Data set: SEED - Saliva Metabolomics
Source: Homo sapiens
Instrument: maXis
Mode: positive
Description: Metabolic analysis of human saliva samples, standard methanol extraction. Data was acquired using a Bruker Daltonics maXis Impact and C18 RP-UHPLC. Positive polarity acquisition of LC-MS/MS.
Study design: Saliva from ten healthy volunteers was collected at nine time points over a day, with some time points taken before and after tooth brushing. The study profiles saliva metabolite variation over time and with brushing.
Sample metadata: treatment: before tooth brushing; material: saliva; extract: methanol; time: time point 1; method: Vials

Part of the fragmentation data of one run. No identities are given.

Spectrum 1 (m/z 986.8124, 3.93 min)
* 136.078;543
* 147.079;372
* 226.123;838
* 310.145;626
* 355.166;461
* 389.187;770
* 390.190;254
* 535.258;1000
* 536.259;234
* 614.303;437

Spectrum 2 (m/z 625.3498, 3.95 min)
* 120.083;51
* 338.206;39
* 386.733;39
* 393.978;36
* 476.003;30
* 478.000;45
* 540.013;124
* 558.025;31
* 622.038;1000
* 623.041;253

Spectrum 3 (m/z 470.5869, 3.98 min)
* 86.098;369
* 110.073;653
* 132.105;320
* 136.078;272
* 155.085;217
* 197.108;281
* 208.076;221
* 225.103;1000
* 235.124;336
* 372.174;351

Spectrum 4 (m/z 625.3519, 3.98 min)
* 120.083;27
* 393.978;29
* 413.984;21
* 455.996;25
* 476.001;26
* 477.999;52
* 540.016;130
* 558.025;48
* 622.039;1000
* 623.042;287

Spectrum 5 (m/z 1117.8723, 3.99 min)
* 136.078;1000
* 226.123;707
* 283.134;556
* 355.169;705
* 389.190;716
* 614.304;644
* 886.387;394
* 927.434;533
* 1082.511;620
* 1083.510;427

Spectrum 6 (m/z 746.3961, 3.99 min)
* 155.085;433
* 173.096;1000
* 217.138;277
* 230.118;689
* 302.157;283
* 323.177;350
* 474.243;544
* 668.386;256
* 696.383;723
* 697.385;344

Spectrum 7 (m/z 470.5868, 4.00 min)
* 86.098;426
* 110.073;798
* 132.104;337
* 136.079;358
* 166.065;231
* 197.107;235
* 208.076;238
* 225.103;1000
* 235.123;322
* 372.174;335

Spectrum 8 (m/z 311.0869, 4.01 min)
* 92.051;165
* 108.047;369
* 154.064;102
* 155.072;76
* 156.014;451
* 156.080;1000
* 173.062;86
* 218.027;109
* 245.109;143
* 311.087;205

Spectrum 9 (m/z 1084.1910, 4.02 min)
* 136.079;552
* 226.123;1000
* 292.136;636
* 293.122;547
* 310.147;477
* 355.169;662
* 389.191;851
* 614.301;536
* 826.385;406
* 1082.508;550

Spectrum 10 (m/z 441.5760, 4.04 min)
* 86.099;243
* 110.073;1000
* 132.105;204
* 136.079;369
* 207.128;160
* 235.124;229
* 257.143;300
* 285.140;336
* 396.174;286
* 414.184;215

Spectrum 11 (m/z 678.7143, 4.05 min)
* 70.067;343
* 86.098;350
* 120.083;679
* 155.083;364
* 195.117;458
* 244.133;994
* 341.189;1000
* 438.242;630
* 535.295;602
* 632.350;473

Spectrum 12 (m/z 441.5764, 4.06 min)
* 86.099;257
* 110.074;1000
* 132.105;172
* 136.078;413
* 212.124;123
* 235.123;224
* 257.145;253
* 285.140;312
* 396.177;278
* 414.184;194

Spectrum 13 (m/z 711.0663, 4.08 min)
* 70.066;569
* 116.073;808
* 120.083;782
* 195.117;896
* 226.123;787
* 420.232;507
* 438.244;1000
* 535.298;897
* 632.352;521
* 670.405;525

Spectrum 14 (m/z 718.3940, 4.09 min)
* 70.067;627
* 116.073;1000
* 120.083;845
* 195.117;874
* 226.124;733
* 263.145;701
* 438.242;899
* 535.296;804
* 632.353;617
* 670.405;634

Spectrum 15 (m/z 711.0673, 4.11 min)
* 70.067;525
* 116.073;680
* 120.084;777
* 126.058;418
* 195.118;695
* 226.124;650
* 438.243;1000
* 535.298;731
* 614.344;425
* 632.352;416

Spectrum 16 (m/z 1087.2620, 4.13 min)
* 217.142;175
* 517.785;261
* 566.315;178
* 614.839;1000
* 615.340;752
* 615.840;262
* 684.352;210
* 1015.554;193
* 1016.058;224
* 1072.561;172

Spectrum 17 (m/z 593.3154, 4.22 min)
* 86.096;264
* 110.071;187
* 120.080;1000
* 132.101;182
* 207.124;258
* 235.118;961
* 249.123;682
* 273.133;157
* 277.118;590
* 398.181;242

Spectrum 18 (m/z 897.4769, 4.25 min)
* 116.070;518
* 195.113;574
* 318.145;543
* 438.234;886
* 474.260;475
* 535.283;759
* 632.335;682
* 662.357;830
* 729.387;1000
* 730.389;488

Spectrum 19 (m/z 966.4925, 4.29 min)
* 279.134;337
* 376.186;1000
* 377.190;284
* 473.238;879
* 474.241;429
* 570.290;498
* 667.342;664
* 861.448;542
* 862.452;312
* 966.491;682

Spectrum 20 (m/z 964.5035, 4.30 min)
* 195.114;226
* 279.134;268
* 323.172;224
* 376.187;1000
* 473.239;815
* 474.242;323
* 570.291;397
* 667.341;617
* 861.446;418
* 862.448;219

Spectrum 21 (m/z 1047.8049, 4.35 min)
* 217.138;323
* 279.135;1000
* 280.135;235
* 544.276;213
* 702.361;193
* 940.509;215
* 941.008;282
* 1006.544;246
* 1015.533;231
* 1016.034;272

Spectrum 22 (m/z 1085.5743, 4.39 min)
* 323.170;357
* 341.183;613
* 438.235;938
* 535.287;695
* 632.340;1000
* 633.340;288
* 729.392;600
* 1006.548;372
* 1015.535;347
* 1016.038;416

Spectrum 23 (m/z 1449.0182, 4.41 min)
* 438.236;241
* 535.288;416
* 536.291;117
* 614.330;154
* 632.341;297
* 633.343;98
* 729.393;1000
* 730.396;414
* 731.398;103
* 876.463;110

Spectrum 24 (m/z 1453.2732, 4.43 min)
* 438.236;252
* 535.289;411
* 536.292;150
* 614.330;150
* 632.341;302
* 633.344;123
* 729.393;1000
* 730.397;488
* 731.399;138
* 876.463;120

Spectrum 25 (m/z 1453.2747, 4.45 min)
* 438.236;272
* 535.289;408
* 536.292;147
* 614.330;146
* 632.341;293
* 633.345;133
* 729.394;1000
* 730.396;449
* 731.400;155
* 876.461;121

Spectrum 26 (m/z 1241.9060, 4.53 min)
* 195.114;110
* 341.184;342
* 438.237;509
* 439.239;138
* 535.289;289
* 632.341;1000
* 633.344;338
* 696.373;270
* 697.373;113
* 1024.529;133

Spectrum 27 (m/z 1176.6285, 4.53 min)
* 226.120;216
* 323.174;218
* 341.187;278
* 420.223;204
* 438.235;600
* 535.289;753
* 614.327;252
* 632.342;617
* 729.395;1000
* 730.396;496

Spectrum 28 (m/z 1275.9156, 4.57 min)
* 438.236;523
* 535.288;610
* 632.341;519
* 696.373;778
* 729.394;1000
* 730.397;449
* 1121.590;575
* 1121.926;723
* 1122.261;524
* 1122.595;353

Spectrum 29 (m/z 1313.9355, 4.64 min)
* 126.055;375
* 438.236;470
* 535.287;605
* 632.343;489
* 729.392;1000
* 730.397;472
* 850.449;475
* 1121.589;510
* 1121.924;542
* 1122.254;501

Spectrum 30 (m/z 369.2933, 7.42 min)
* 351.283;471
* 352.286;146
* 369.294;1000
